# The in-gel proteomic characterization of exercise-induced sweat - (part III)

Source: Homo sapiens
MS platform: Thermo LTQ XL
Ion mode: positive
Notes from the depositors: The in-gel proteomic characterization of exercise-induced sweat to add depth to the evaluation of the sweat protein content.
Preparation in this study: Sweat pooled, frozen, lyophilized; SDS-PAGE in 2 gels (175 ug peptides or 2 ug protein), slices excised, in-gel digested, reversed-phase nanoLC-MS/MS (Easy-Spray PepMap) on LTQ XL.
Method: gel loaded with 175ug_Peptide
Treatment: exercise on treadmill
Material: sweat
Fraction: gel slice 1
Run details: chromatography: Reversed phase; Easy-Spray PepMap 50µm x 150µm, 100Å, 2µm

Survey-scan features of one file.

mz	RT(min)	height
658.240	54.47	3.1e3
1115.579	54.47	3.1e3
1132.706	54.47	2.6e3
1333.261	54.50	7.6e3
397.282	54.50	2.8e3
1112.785	54.51	1.1e4
1555.468	54.51	9.1e3
353.248	54.51	5.7e3
360.029	54.55	3.8e3
425.085	54.55	3.4e3
1140.808	54.56	1.1e4
1155.973	54.56	5.2e3
469.111	54.56	4.8e3
1554.970	54.60	7.1e3
1520.407	54.66	1.2e4
978.470	54.66	9.9e3
865.386	54.66	7.5e3
1115.784	54.66	7.1e3
752.302	54.66	6.5e3
1141.058	54.72	8.8e3
1141.311	54.72	8.2e3
1529.069	54.72	5.2e3
1301.668	54.72	5.2e3
1045.568	54.72	4.6e3
1304.384	54.72	4.0e3
1166.605	54.80	5.9e3
1155.722	54.80	5.7e3
932.481	54.80	4.9e3
1332.972	54.80	4.9e3
1132.206	54.80	4.1e3
1130.205	54.80	3.4e3
682.931	54.80	3.0e3
1555.136	54.83	6.9e3
1112.584	54.83	5.8e3
1586.290	54.83	5.8e3
1291.808	54.83	4.7e3
780.373	54.83	4.1e3
429.262	54.85	5.7e3
1201.694	54.87	4.7e3
1725.728	54.87	4.5e3
